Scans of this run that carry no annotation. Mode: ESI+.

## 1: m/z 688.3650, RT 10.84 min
239.813 | 737 / 461.304 | 965 / 463.248 | 860 / 467.877 | 737 / 510.704 | 1000 / 517.234 | 894 / 666.448 | 684

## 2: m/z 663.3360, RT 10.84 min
89.064 | 14 / 105.070 | 137 / 106.074 | 18 / 122.066 | 13 / 188.102 | 17 / 210.112 | 10 / 225.133 | 12 / 316.187 | 12 / 420.231 | 10 / 462.866 | 10 / 499.281 | 10 / 515.584 | 21 / 543.290 | 12 / 663.336 | 1000

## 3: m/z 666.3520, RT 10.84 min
105.068 | 1000 / 385.182 | 940 / 648.416 | 980

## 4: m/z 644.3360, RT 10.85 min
541.292 | 1000 / 604.157 | 644

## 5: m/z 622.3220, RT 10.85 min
155.108 | 553 / 360.183 | 427 / 562.308 | 1000

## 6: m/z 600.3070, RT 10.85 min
105.070 | 619 / 214.123 | 714 / 271.154 | 762 / 281.120 | 587 / 285.981 | 730 / 331.676 | 603 / 365.200 | 555 / 383.194 | 841 / 433.249 | 524 / 443.129 | 635 / 517.408 | 809 / 521.337 | 603 / 548.284 | 1000 / 564.389 | 524

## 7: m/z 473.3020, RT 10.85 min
109.109 | 1000 / 135.079 | 336 / 137.135 | 299 / 143.094 | 289 / 151.031 | 948 / 173.084 | 721 / 195.123 | 320 / 215.052 | 340 / 256.015 | 278 / 391.223 | 412 / 391.294 | 330 / 392.105 | 567 / 395.199 | 278 / 399.268 | 371

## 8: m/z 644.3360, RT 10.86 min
257.210 | 734 / 366.202 | 747 / 388.207 | 785 / 419.236 | 1000 / 601.354 | 848

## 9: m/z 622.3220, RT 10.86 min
622.339 | 1000 / 622.456 | 9 / 622.543 | 7

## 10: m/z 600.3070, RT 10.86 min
214.122 | 549 / 331.688 | 764 / 385.182 | 1000 / 415.252 | 538 / 459.317 | 463 / 479.580 | 721

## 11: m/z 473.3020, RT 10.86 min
105.069 | 397 / 116.890 | 397 / 120.088 | 540 / 127.075 | 397 / 146.062 | 397 / 287.114 | 1000 / 288.256 | 730 / 391.224 | 460 / 417.313 | 714 / 427.152 | 666 / 432.264 | 460 / 432.333 | 889 / 433.244 | 397 / 446.244 | 540

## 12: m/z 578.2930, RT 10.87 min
265.141 | 562 / 341.017 | 354 / 388.259 | 447 / 415.325 | 515 / 415.335 | 1000 / 503.368 | 354 / 526.288 | 676

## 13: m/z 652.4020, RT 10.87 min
105.069 | 44 / 106.075 | 24 / 227.119 | 24 / 227.144 | 46 / 393.203 | 20 / 511.401 | 1000 / 512.406 | 292 / 534.188 | 35 / 536.285 | 31

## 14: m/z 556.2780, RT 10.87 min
89.064 | 554 / 137.056 | 369 / 206.046 | 500 / 243.126 | 456 / 295.172 | 609 / 339.682 | 380 / 386.176 | 500 / 411.219 | 478 / 415.265 | 369 / 428.215 | 1000 / 461.269 | 413 / 504.785 | 445 / 512.954 | 369 / 515.304 | 435

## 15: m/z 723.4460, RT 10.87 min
180.138 | 59 / 254.173 | 43 / 326.200 | 70 / 326.215 | 34 / 344.212 | 36 / 367.291 | 92 / 421.273 | 37 / 495.437 | 38 / 564.430 | 79 / 582.437 | 1000 / 583.441 | 315 / 583.458 | 110 / 609.517 | 53 / 723.453 | 195

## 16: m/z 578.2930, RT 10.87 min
170.101 | 671 / 385.181 | 776 / 447.286 | 1000 / 511.333 | 750 / 552.298 | 763

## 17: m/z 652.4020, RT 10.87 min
125.096 | 26 / 155.097 | 25 / 214.147 | 20 / 215.166 | 65 / 227.138 | 25 / 279.338 | 25 / 323.851 | 23 / 337.211 | 27 / 438.151 | 27 / 450.315 | 33 / 511.399 | 1000 / 512.408 | 230 / 568.944 | 21 / 592.221 | 23

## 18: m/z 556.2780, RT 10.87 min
80.064 | 859 / 105.076 | 576 / 119.093 | 414 / 177.115 | 374 / 206.043 | 404 / 352.381 | 364 / 385.180 | 677 / 389.137 | 374 / 428.217 | 545 / 463.198 | 455 / 503.774 | 1000 / 507.279 | 495

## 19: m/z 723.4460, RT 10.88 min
227.168 | 39 / 254.172 | 39 / 313.263 | 63 / 326.189 | 118 / 326.203 | 52 / 367.293 | 65 / 385.182 | 46 / 418.722 | 65 / 553.270 | 96 / 564.415 | 64 / 564.440 | 65 / 582.443 | 1000 / 583.440 | 630 / 657.227 | 72

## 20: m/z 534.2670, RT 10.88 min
155.090 | 69 / 219.042 | 85 / 227.130 | 118 / 323.213 | 103 / 325.155 | 69 / 334.175 | 69 / 352.362 | 1000 / 385.276 | 74 / 411.834 | 90 / 431.249 | 77 / 458.360 | 82 / 486.266 | 108 / 493.258 | 136 / 494.330 | 128

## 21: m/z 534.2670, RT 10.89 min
227.129 | 205 / 243.119 | 222 / 271.164 | 456 / 287.064 | 228 / 287.162 | 310 / 289.101 | 240 / 331.186 | 403 / 352.350 | 1000 / 352.371 | 941 / 391.139 | 205 / 413.194 | 427 / 436.430 | 193 / 482.779 | 316 / 518.297 | 199

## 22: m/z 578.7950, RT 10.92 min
96.055 | 425 / 251.216 | 387 / 255.091 | 283 / 307.858 | 425 / 353.690 | 340 / 361.693 | 293 / 397.185 | 312 / 415.320 | 403 / 415.335 | 1000 / 433.746 | 491 / 518.466 | 491 / 538.180 | 330 / 538.883 | 312 / 561.368 | 293

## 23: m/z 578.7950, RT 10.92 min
55.055 | 863 / 174.030 | 411 / 258.161 | 397 / 275.122 | 1000 / 295.227 | 466 / 301.091 | 438 / 398.289 | 384 / 415.336 | 548 / 462.332 | 548 / 479.294 | 562 / 497.226 | 891 / 543.400 | 397 / 548.371 | 603 / 550.361 | 630

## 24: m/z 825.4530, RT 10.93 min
199.101 | 7 / 239.139 | 8 / 308.006 | 7 / 363.988 | 15 / 370.211 | 10 / 476.102 | 7 / 662.334 | 17 / 726.357 | 10 / 744.001 | 7 / 768.053 | 8 / 782.888 | 8 / 785.298 | 10 / 809.128 | 8 / 825.456 | 1000

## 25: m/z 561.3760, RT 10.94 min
174.075 | 604 / 259.147 | 521 / 282.282 | 542 / 327.254 | 938 / 367.096 | 688 / 375.964 | 542 / 385.186 | 1000 / 401.213 | 896 / 401.232 | 646 / 418.038 | 667 / 429.184 | 625 / 433.179 | 542 / 521.287 | 708 / 544.290 | 750

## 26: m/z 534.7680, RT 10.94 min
181.061 | 448 / 238.138 | 612 / 302.242 | 448 / 307.148 | 403 / 313.295 | 492 / 317.153 | 522 / 355.832 | 1000 / 401.287 | 627 / 402.215 | 463 / 407.228 | 433 / 411.809 | 403 / 452.189 | 492 / 474.397 | 537 / 518.349 | 418

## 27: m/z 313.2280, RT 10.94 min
85.106 | 289 / 95.087 | 814 / 97.108 | 350 / 111.118 | 453 / 123.117 | 1000 / 128.115 | 423 / 137.136 | 433 / 138.137 | 340 / 176.098 | 320 / 179.177 | 567 / 204.147 | 516 / 210.108 | 309 / 227.178 | 598 / 241.155 | 340

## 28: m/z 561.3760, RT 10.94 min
73.032 | 489 / 235.002 | 386 / 275.106 | 330 / 327.259 | 1000 / 369.078 | 375 / 397.143 | 489 / 438.171 | 727 / 439.124 | 352 / 499.304 | 557 / 501.084 | 398 / 516.058 | 375 / 543.357 | 727 / 543.409 | 341 / 555.781 | 364

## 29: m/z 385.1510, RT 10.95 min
81.068 | 490 / 121.103 | 456 / 124.103 | 285 / 129.071 | 319 / 147.127 | 422 / 149.141 | 342 / 173.135 | 422 / 224.207 | 422 / 250.164 | 354 / 286.246 | 319 / 326.980 | 365 / 328.315 | 764 / 345.227 | 1000 / 345.240 | 571

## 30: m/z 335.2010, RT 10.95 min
81.073 | 875 / 94.045 | 333 / 110.111 | 375 / 119.085 | 417 / 133.100 | 333 / 147.079 | 333 / 173.127 | 542 / 183.005 | 389 / 189.165 | 417 / 209.117 | 347 / 228.197 | 1000 / 235.032 | 347 / 295.282 | 556 / 318.132 | 542

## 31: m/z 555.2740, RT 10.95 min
100.123 | 380 / 133.086 | 634 / 138.067 | 930 / 181.049 | 338 / 238.131 | 507 / 334.218 | 352 / 357.024 | 366 / 386.195 | 578 / 445.096 | 394 / 457.175 | 662 / 469.269 | 423 / 514.365 | 380 / 514.671 | 1000 / 515.338 | 366

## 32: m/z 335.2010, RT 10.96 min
107.063 | 447 / 145.071 | 342 / 154.171 | 803 / 189.114 | 382 / 189.179 | 487 / 194.116 | 500 / 195.074 | 355 / 207.122 | 513 / 211.158 | 605 / 254.148 | 434 / 267.230 | 355 / 294.289 | 1000 / 307.221 | 540 / 318.177 | 395

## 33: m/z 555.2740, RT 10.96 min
123.040 | 278 / 138.075 | 1000 / 147.084 | 322 / 177.109 | 522 / 184.086 | 739 / 224.068 | 374 / 238.112 | 422 / 385.156 | 287 / 385.185 | 609 / 437.227 | 348 / 455.314 | 391 / 510.291 | 261 / 513.325 | 322 / 540.051 | 435

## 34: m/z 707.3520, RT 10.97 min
330.240 | 373 / 398.267 | 467 / 457.266 | 440 / 469.206 | 773 / 509.293 | 1000 / 512.116 | 373 / 537.337 | 387 / 539.878 | 520 / 576.364 | 467 / 648.227 | 373 / 648.492 | 413 / 699.409 | 480

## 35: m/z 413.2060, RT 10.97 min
84.093 | 98 / 111.091 | 95 / 133.105 | 112 / 188.987 | 142 / 242.101 | 1000 / 243.113 | 112 / 267.012 | 184 / 301.106 | 277 / 301.119 | 278 / 302.117 | 254 / 314.207 | 117 / 327.145 | 92 / 373.216 | 120 / 396.424 | 106

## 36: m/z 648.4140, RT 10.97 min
165.138 | 42 / 186.123 | 31 / 385.180 | 31 / 405.327 | 44 / 467.320 | 32 / 468.268 | 30 / 507.407 | 1000 / 508.395 | 36 / 508.415 | 165 / 535.434 | 30 / 607.416 | 48 / 630.393 | 58 / 630.420 | 35 / 631.415 | 33

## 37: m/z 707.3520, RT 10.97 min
381.823 | 375 / 566.467 | 558 / 587.429 | 346 / 627.546 | 1000 / 632.390 | 500 / 698.352 | 721

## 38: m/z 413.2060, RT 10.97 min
109.087 | 85 / 121.104 | 77 / 135.124 | 94 / 188.983 | 251 / 242.099 | 1000 / 242.203 | 70 / 243.105 | 94 / 267.214 | 82 / 283.129 | 90 / 301.115 | 400 / 310.321 | 112 / 313.190 | 75 / 395.272 | 139 / 413.201 | 147

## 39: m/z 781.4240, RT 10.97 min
263.087 | 20 / 380.392 | 44 / 385.178 | 20 / 516.426 | 26 / 617.746 | 24 / 657.983 | 29 / 681.063 | 24 / 694.282 | 21 / 737.184 | 44 / 740.431 | 28 / 741.197 | 37 / 741.365 | 33 / 745.382 | 25 / 781.432 | 1000

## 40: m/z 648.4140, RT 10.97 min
95.090 | 27 / 103.041 | 28 / 179.032 | 21 / 215.095 | 21 / 217.186 | 42 / 255.138 | 22 / 362.184 | 27 / 507.405 | 1000 / 508.404 | 115 / 508.421 | 156 / 585.810 | 26 / 608.299 | 24 / 630.408 | 46 / 648.420 | 68

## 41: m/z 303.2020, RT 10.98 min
109.104 | 210 / 121.099 | 127 / 123.115 | 179 / 133.105 | 222 / 145.100 | 221 / 147.115 | 187 / 149.136 | 284 / 159.120 | 265 / 161.136 | 208 / 173.134 | 156 / 187.150 | 121 / 201.164 | 1000 / 202.170 | 105 / 257.229 | 668

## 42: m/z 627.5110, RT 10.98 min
115.088 | 1000 / 159.081 | 86 / 347.307 | 71 / 351.307 | 496 / 352.322 | 119 / 365.321 | 385 / 365.332 | 141 / 366.325 | 233 / 369.190 | 95 / 369.299 | 107 / 369.315 | 165 / 370.311 | 117 / 383.324 | 301 / 435.232 | 114

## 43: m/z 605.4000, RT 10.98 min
191.154 | 641 / 213.104 | 693 / 221.117 | 872 / 301.073 | 667 / 321.114 | 667 / 328.160 | 949 / 402.746 | 795 / 418.119 | 641 / 448.064 | 693 / 449.173 | 667 / 506.272 | 846 / 575.139 | 667 / 587.276 | 795 / 588.297 | 1000

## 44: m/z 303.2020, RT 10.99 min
91.055 | 223 / 105.072 | 301 / 107.088 | 347 / 119.086 | 499 / 123.118 | 385 / 133.103 | 472 / 145.101 | 611 / 145.112 | 253 / 147.119 | 491 / 159.126 | 286 / 173.136 | 326 / 201.168 | 773 / 257.228 | 1000 / 258.226 | 394

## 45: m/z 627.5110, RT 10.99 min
115.089 | 1000 / 116.093 | 85 / 333.294 | 102 / 351.304 | 644 / 352.301 | 196 / 365.317 | 970 / 366.287 | 86 / 366.309 | 150 / 366.321 | 242 / 369.311 | 378 / 369.323 | 92 / 370.308 | 85 / 383.335 | 351 / 384.332 | 177

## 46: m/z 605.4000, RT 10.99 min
118.974 | 492 / 125.141 | 525 / 135.091 | 475 / 220.126 | 443 / 275.132 | 459 / 299.255 | 492 / 305.249 | 541 / 307.127 | 525 / 325.143 | 1000 / 327.903 | 754 / 353.184 | 951 / 385.199 | 459 / 482.176 | 574 / 561.766 | 475

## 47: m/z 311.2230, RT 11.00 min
67.054 | 391 / 95.087 | 380 / 111.118 | 603 / 135.048 | 368 / 145.079 | 391 / 161.086 | 380 / 161.095 | 1000 / 171.110 | 570 / 191.179 | 335 / 238.160 | 547 / 270.275 | 581 / 271.225 | 402 / 294.228 | 796 / 311.226 | 525

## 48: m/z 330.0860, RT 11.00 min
105.075 | 169 / 107.048 | 123 / 117.073 | 89 / 163.116 | 103 / 165.976 | 79 / 166.981 | 248 / 166.989 | 176 / 215.130 | 89 / 248.156 | 107 / 274.034 | 1000 / 274.251 | 81 / 275.035 | 187 / 275.048 | 135 / 289.277 | 147

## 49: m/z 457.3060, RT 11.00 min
83.083 | 699 / 83.092 | 466 / 133.074 | 671 / 135.044 | 370 / 166.101 | 466 / 200.160 | 466 / 206.150 | 411 / 228.077 | 397 / 255.879 | 383 / 293.298 | 849 / 320.236 | 712 / 333.232 | 356 / 417.221 | 534 / 440.315 | 1000

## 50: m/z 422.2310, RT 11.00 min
100.043 | 138 / 143.092 | 101 / 242.289 | 326 / 289.220 | 154 / 318.264 | 92 / 324.286 | 1000 / 324.302 | 884 / 325.293 | 219 / 340.310 | 170 / 350.262 | 94 / 363.981 | 78 / 381.135 | 103 / 383.192 | 110 / 422.227 | 106

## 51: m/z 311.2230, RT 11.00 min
81.071 | 289 / 95.089 | 305 / 107.084 | 262 / 121.107 | 225 / 133.075 | 353 / 135.052 | 1000 / 135.120 | 337 / 161.097 | 241 / 165.074 | 198 / 165.172 | 203 / 215.030 | 401 / 270.283 | 193 / 283.153 | 193 / 294.229 | 182

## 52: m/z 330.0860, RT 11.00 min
108.091 | 281 / 110.101 | 168 / 119.085 | 148 / 122.072 | 272 / 166.979 | 179 / 166.989 | 180 / 172.074 | 148 / 175.141 | 291 / 274.020 | 188 / 274.035 | 1000 / 274.049 | 244 / 275.047 | 163 / 289.158 | 242 / 289.264 | 326

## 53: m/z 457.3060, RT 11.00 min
71.087 | 347 / 121.112 | 1000 / 137.137 | 389 / 162.132 | 403 / 169.105 | 361 / 191.175 | 417 / 217.133 | 403 / 229.128 | 708 / 231.144 | 417 / 277.168 | 417 / 343.225 | 750 / 357.213 | 431 / 367.268 | 694 / 375.373 | 653

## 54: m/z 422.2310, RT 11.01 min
100.040 | 131 / 135.051 | 105 / 203.068 | 64 / 242.274 | 64 / 242.289 | 45 / 243.305 | 106 / 299.161 | 39 / 300.164 | 64 / 324.287 | 1000 / 324.299 | 533 / 325.287 | 264 / 325.299 | 230 / 376.279 | 90 / 383.191 | 71

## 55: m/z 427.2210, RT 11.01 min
149.140 | 85 / 167.104 | 184 / 167.114 | 161 / 171.009 | 162 / 189.012 | 154 / 189.022 | 86 / 301.139 | 323 / 302.139 | 93 / 308.326 | 67 / 315.117 | 190 / 315.129 | 199 / 316.125 | 70 / 386.180 | 1000 / 387.181 | 317

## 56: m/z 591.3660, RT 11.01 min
117.059 | 1000 / 184.894 | 341 / 189.021 | 415 / 237.151 | 341 / 290.261 | 573 / 353.189 | 305 / 364.275 | 488 / 412.363 | 793 / 418.148 | 341 / 463.268 | 329 / 468.160 | 317 / 471.305 | 305 / 524.476 | 768 / 563.335 | 427

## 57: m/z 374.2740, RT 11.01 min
73.045 | 299 / 111.124 | 281 / 151.049 | 136 / 266.999 | 503 / 268.001 | 1000 / 268.993 | 912 / 269.016 | 166 / 269.987 | 195 / 292.225 | 160 / 330.247 | 130 / 333.184 | 115 / 333.225 | 201 / 357.078 | 453 / 374.272 | 272

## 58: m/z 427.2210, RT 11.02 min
167.102 | 702 / 171.010 | 120 / 175.068 | 152 / 189.017 | 432 / 301.133 | 257 / 301.147 | 291 / 302.149 | 108 / 315.119 | 544 / 315.142 | 103 / 385.188 | 189 / 386.185 | 1000 / 387.172 | 174 / 387.195 | 123 / 387.231 | 127

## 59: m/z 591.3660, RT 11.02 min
113.060 | 516 / 117.094 | 391 / 174.122 | 359 / 355.733 | 406 / 379.821 | 406 / 385.209 | 609 / 390.231 | 375 / 411.314 | 719 / 429.205 | 375 / 450.372 | 1000 / 456.466 | 375 / 467.257 | 406 / 554.232 | 641 / 580.937 | 641

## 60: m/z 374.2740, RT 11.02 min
73.049 | 427 / 267.000 | 604 / 267.016 | 88 / 267.986 | 117 / 268.001 | 865 / 268.999 | 1000 / 276.158 | 69 / 325.215 | 73 / 329.287 | 69 / 333.208 | 95 / 333.279 | 64 / 335.232 | 91 / 356.074 | 213 / 357.079 | 317

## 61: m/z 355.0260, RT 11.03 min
73.046 | 204 / 73.051 | 235 / 159.108 | 151 / 164.873 | 137 / 166.889 | 134 / 250.974 | 317 / 254.869 | 181 / 266.998 | 1000 / 267.015 | 552 / 267.997 | 144 / 307.175 | 144 / 313.191 | 134 / 314.207 | 141 / 314.255 | 253

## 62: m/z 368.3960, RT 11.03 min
133.104 | 744 / 139.050 | 330 / 171.122 | 319 / 178.102 | 585 / 207.137 | 319 / 226.088 | 308 / 241.078 | 298 / 244.083 | 330 / 249.149 | 340 / 259.033 | 372 / 271.169 | 564 / 327.222 | 564 / 327.245 | 353 / 328.262 | 1000

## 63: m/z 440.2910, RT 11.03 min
97.093 | 31 / 255.138 | 133 / 266.182 | 43 / 283.131 | 39 / 311.202 | 511 / 312.199 | 83 / 312.210 | 37 / 340.196 | 40 / 356.262 | 37 / 367.264 | 1000 / 368.262 | 185 / 384.263 | 40 / 399.199 | 42 / 399.215 | 96

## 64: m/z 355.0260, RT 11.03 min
73.046 | 469 / 127.036 | 333 / 190.121 | 273 / 209.134 | 164 / 226.877 | 491 / 254.875 | 229 / 266.997 | 1000 / 267.009 | 520 / 268.010 | 480 / 268.943 | 185 / 283.814 | 164 / 291.055 | 240 / 313.257 | 180 / 314.255 | 611

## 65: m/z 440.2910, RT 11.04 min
72.048 | 67 / 255.138 | 86 / 283.133 | 27 / 283.147 | 29 / 283.207 | 24 / 284.146 | 46 / 311.199 | 465 / 312.205 | 140 / 328.188 | 36 / 339.188 | 30 / 358.123 | 25 / 367.264 | 1000 / 368.266 | 140 / 412.322 | 23

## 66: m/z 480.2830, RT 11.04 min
141.999 | 51 / 156.055 | 103 / 158.077 | 45 / 203.070 | 44 / 208.169 | 57 / 218.113 | 43 / 319.166 | 137 / 320.165 | 46 / 367.136 | 53 / 397.167 | 46 / 407.261 | 855 / 408.258 | 134 / 435.253 | 1000 / 436.251 | 246

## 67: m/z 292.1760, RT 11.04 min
91.054 | 522 / 203.103 | 522 / 207.115 | 926 / 207.127 | 458 / 210.143 | 575 / 220.119 | 532 / 223.095 | 500 / 235.128 | 905 / 235.141 | 1000 / 250.093 | 607 / 250.159 | 500 / 263.077 | 436 / 263.163 | 895 / 263.174 | 522

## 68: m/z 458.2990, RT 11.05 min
233.127 | 136 / 255.142 | 109 / 261.118 | 197 / 311.204 | 312 / 312.205 | 387 / 367.267 | 1000 / 368.258 | 183 / 368.269 | 494 / 369.286 | 109 / 384.246 | 157 / 412.327 | 169 / 440.314 | 690 / 440.330 | 188 / 441.305 | 143

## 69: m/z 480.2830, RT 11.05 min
135.088 | 89 / 144.102 | 62 / 147.119 | 79 / 157.059 | 189 / 299.238 | 86 / 315.210 | 79 / 317.159 | 64 / 318.185 | 70 / 399.355 | 72 / 407.254 | 558 / 407.277 | 74 / 409.851 | 112 / 435.250 | 1000 / 436.261 | 215

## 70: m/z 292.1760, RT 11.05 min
72.044 | 284 / 207.116 | 299 / 207.186 | 345 / 210.132 | 452 / 234.122 | 314 / 235.140 | 1000 / 235.147 | 357 / 236.146 | 575 / 249.157 | 605 / 249.201 | 314 / 251.148 | 314 / 251.972 | 299 / 263.079 | 386 / 263.165 | 291

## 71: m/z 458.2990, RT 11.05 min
91.057 | 83 / 95.056 | 99 / 97.099 | 72 / 151.078 | 99 / 307.144 | 67 / 311.201 | 278 / 367.265 | 1000 / 368.272 | 338 / 384.255 | 197 / 404.368 | 81 / 422.365 | 67 / 440.303 | 139 / 440.341 | 83 / 441.326 | 109

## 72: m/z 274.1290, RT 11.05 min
145.101 | 45 / 158.095 | 47 / 163.109 | 55 / 171.124 | 47 / 216.089 | 170 / 245.121 | 219 / 246.121 | 144 / 246.134 | 138 / 247.977 | 68 / 255.941 | 57 / 256.279 | 55 / 257.101 | 72 / 259.136 | 1000 / 260.139 | 151

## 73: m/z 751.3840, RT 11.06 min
191.119 | 9 / 247.083 | 13 / 261.061 | 11 / 263.124 | 11 / 412.055 | 10 / 503.089 | 10 / 517.365 | 10 / 583.888 | 11 / 611.445 | 12 / 617.315 | 28 / 628.309 | 15 / 629.055 | 10 / 706.138 | 10 / 751.388 | 1000

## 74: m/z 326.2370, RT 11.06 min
81.071 | 566 / 83.051 | 293 / 171.011 | 349 / 193.095 | 274 / 197.127 | 359 / 208.096 | 359 / 215.885 | 368 / 221.229 | 293 / 225.073 | 377 / 226.086 | 562 / 281.154 | 406 / 310.174 | 1000 / 310.188 | 462 / 326.242 | 473

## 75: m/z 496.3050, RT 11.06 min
135.119 | 414 / 159.084 | 396 / 170.118 | 396 / 258.090 | 586 / 273.191 | 621 / 299.072 | 483 / 311.309 | 396 / 331.225 | 414 / 351.245 | 396 / 414.298 | 638 / 414.324 | 414 / 414.350 | 1000 / 455.287 | 414 / 455.322 | 448

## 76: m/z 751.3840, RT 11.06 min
168.075 | 10 / 259.177 | 8 / 392.285 | 16 / 524.473 | 8 / 589.697 | 8 / 623.081 | 14 / 636.287 | 9 / 641.904 | 8 / 669.940 | 8 / 678.996 | 8 / 679.413 | 10 / 710.278 | 9 / 737.325 | 8 / 751.391 | 1000

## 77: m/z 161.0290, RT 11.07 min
77.039 | 249 / 89.038 | 239 / 89.045 | 332 / 90.047 | 375 / 92.029 | 103 / 102.044 | 96 / 103.051 | 139 / 104.055 | 101 / 105.069 | 117 / 118.042 | 1000 / 119.047 | 166 / 128.063 | 141 / 133.065 | 206 / 134.065 | 94

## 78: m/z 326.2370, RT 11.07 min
112.065 | 233 / 123.112 | 382 / 138.136 | 242 / 149.133 | 242 / 173.085 | 233 / 189.135 | 675 / 195.041 | 233 / 213.073 | 267 / 215.886 | 317 / 225.078 | 959 / 226.082 | 825 / 226.094 | 333 / 310.175 | 891 / 310.188 | 1000

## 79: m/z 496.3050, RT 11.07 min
123.947 | 829 / 142.025 | 659 / 184.131 | 757 / 217.937 | 561 / 225.178 | 610 / 283.901 | 585 / 289.166 | 927 / 317.173 | 659 / 330.153 | 927 / 380.461 | 1000 / 410.955 | 585 / 426.241 | 610 / 435.229 | 781 / 438.273 | 927

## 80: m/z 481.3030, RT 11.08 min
89.061 | 1000 / 105.076 | 265 / 115.963 | 146 / 133.087 | 261 / 133.099 | 151 / 144.068 | 173 / 148.101 | 319 / 177.122 | 211 / 283.175 | 622 / 297.330 | 168 / 369.135 | 330 / 399.197 | 243 / 413.367 | 157 / 441.259 | 165

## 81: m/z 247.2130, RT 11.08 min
79.057 | 180 / 81.067 | 99 / 91.055 | 162 / 93.067 | 108 / 93.072 | 393 / 95.086 | 111 / 107.066 | 101 / 121.100 | 104 / 124.086 | 1000 / 127.003 | 99 / 148.092 | 106 / 150.138 | 91 / 204.082 | 81 / 207.033 | 119

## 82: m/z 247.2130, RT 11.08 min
79.055 | 267 / 91.057 | 153 / 93.073 | 867 / 95.091 | 142 / 105.069 | 117 / 107.084 | 120 / 107.092 | 134 / 109.099 | 106 / 121.108 | 251 / 124.088 | 1000 / 148.084 | 166 / 191.189 | 134 / 207.040 | 134 / 216.099 | 177

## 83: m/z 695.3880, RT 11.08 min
292.103 | 87 / 410.196 | 60 / 540.365 | 137 / 567.283 | 67 / 621.852 | 70 / 622.275 | 60 / 633.332 | 60 / 637.181 | 60 / 646.726 | 67 / 651.417 | 72 / 654.983 | 124 / 667.215 | 95 / 691.380 | 102 / 695.388 | 1000

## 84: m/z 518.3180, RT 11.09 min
220.116 | 371 / 223.038 | 242 / 227.116 | 274 / 297.009 | 234 / 321.028 | 226 / 364.174 | 234 / 383.167 | 363 / 383.906 | 290 / 395.121 | 822 / 397.131 | 1000 / 420.222 | 258 / 432.200 | 484 / 487.300 | 347 / 510.384 | 339

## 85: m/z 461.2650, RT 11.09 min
80.951 | 354 / 153.088 | 536 / 221.140 | 336 / 275.281 | 245 / 286.180 | 245 / 335.152 | 327 / 353.321 | 236 / 389.233 | 255 / 420.327 | 236 / 421.251 | 582 / 421.288 | 255 / 422.226 | 345 / 443.349 | 1000 / 444.261 | 264

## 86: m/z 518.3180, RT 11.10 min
167.107 | 694 / 168.076 | 636 / 174.046 | 540 / 178.179 | 597 / 209.126 | 520 / 213.147 | 578 / 274.169 | 770 / 306.149 | 501 / 324.151 | 559 / 332.227 | 520 / 397.126 | 1000 / 397.140 | 908 / 477.342 | 501 / 479.276 | 675

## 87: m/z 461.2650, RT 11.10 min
56.051 | 339 / 146.102 | 260 / 153.089 | 1000 / 153.098 | 331 / 155.022 | 205 / 205.127 | 221 / 311.268 | 347 / 325.269 | 394 / 369.238 | 221 / 372.228 | 236 / 415.368 | 260 / 417.295 | 228 / 420.288 | 339 / 421.248 | 441

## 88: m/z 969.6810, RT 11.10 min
449.087 | 23 / 453.282 | 37 / 492.776 | 14 / 512.223 | 14 / 591.879 | 19 / 723.751 | 14 / 773.750 | 14 / 800.275 | 22 / 819.102 | 19 / 849.689 | 14 / 925.493 | 15 / 942.481 | 22 / 954.540 | 23 / 969.672 | 1000

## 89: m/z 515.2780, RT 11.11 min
103.068 | 77 / 130.063 | 88 / 237.118 | 95 / 321.210 | 81 / 331.122 | 110 / 343.278 | 88 / 444.846 | 81 / 446.240 | 81 / 470.249 | 121 / 474.327 | 88 / 482.903 | 81 / 497.285 | 1000 / 497.335 | 89 / 500.375 | 121

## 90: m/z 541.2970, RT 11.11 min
124.054 | 539 / 182.056 | 324 / 265.146 | 293 / 281.750 | 262 / 333.278 | 231 / 342.232 | 254 / 373.138 | 1000 / 374.136 | 432 / 441.799 | 370 / 441.823 | 362 / 470.269 | 231 / 500.303 | 378 / 501.339 | 223 / 541.299 | 494

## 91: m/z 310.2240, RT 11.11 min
81.071 | 731 / 97.110 | 987 / 107.092 | 462 / 109.104 | 744 / 115.057 | 436 / 119.085 | 346 / 135.050 | 462 / 163.078 | 321 / 214.159 | 628 / 226.997 | 346 / 228.055 | 333 / 270.279 | 1000 / 292.213 | 333 / 294.228 | 705

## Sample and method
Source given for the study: cover crops
Preparation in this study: Root exudates analyzed by UPLC coupled to Xevo G2-XS Q-TOF mass spectrometer in fast DDA mode.
Material: root exudate
Project: CoverCrop RootExudates LCMS/MS DDA
Tags: cover crops
Accession: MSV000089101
